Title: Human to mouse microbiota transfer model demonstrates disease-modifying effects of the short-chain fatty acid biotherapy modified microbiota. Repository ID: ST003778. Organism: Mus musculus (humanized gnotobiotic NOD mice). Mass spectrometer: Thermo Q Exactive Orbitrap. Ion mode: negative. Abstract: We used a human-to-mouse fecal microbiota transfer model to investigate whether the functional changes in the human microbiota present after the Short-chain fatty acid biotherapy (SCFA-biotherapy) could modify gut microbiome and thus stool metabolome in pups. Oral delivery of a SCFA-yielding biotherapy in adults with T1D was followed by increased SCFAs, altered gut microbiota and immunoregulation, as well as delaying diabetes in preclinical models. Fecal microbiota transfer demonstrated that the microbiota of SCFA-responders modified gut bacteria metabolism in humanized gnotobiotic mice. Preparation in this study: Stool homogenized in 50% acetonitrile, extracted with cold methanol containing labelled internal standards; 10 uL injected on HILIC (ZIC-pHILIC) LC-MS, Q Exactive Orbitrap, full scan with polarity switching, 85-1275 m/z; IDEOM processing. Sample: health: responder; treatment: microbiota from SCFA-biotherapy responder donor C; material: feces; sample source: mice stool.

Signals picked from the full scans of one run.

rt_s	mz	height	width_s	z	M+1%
556	344.1825	2.7e5	52	-	-
556	331.1507	2.5e5	17	-	-
557	134.0472	1.4e6	15	-	-
557	371.2185	1.0e6	69	1	21
557	217.0829	7.2e5	68	-	-
557	239.1035	6.5e5	17	-	-
557	347.1246	5.4e5	31	-	-
557	179.0461	5.2e5	17	-	-
557	251.0232	4.7e5	14	-	-
557	167.0019	4.6e5	12	-	-
557	374.1571	4.2e5	37	-	-
557	185.1057	4.0e5	34	-	-
557	433.1256	3.2e5	20	-	-
557	375.1299	3.1e5	31	-	-
557	415.1413	2.6e5	12	-	-
557	335.1250	2.5e5	43	-	-
557	326.0882	2.4e5	34	-	-
558	184.0614	1.5e6	18	-	-
558	235.0703	7.6e5	16	-	-
558	404.1955	7.1e5	21	-	-
558	191.0827	5.5e5	16	-	-
558	212.0928	5.0e5	28	-	-
558	403.1257	3.2e5	16	-	-
558	180.0335	3.2e5	29	-	-
558	336.0644	3.1e5	6	-	-
558	370.1139	3.0e5	36	-	-
558	261.0871	2.8e5	20	-	-
558	251.1141	2.7e5	10	-	-
558	313.0924	2.7e5	25	-	-
559	135.0307	8.2e5	14	-	-
559	267.0983	3.8e5	29	-	-
559	345.1305	2.7e5	13	-	-
559	388.1723	2.7e5	58	-	-
560	182.0459	2.2e6	15	1	11
560	163.0612	1.3e6	52	-	-
560	238.0832	1.1e6	20	-	-
560	292.1402	9.1e5	21	-	-
560	236.1039	8.5e5	16	-	-
560	222.9740	8.2e5	13	-	-
560	138.0560	6.8e5	21	-	-
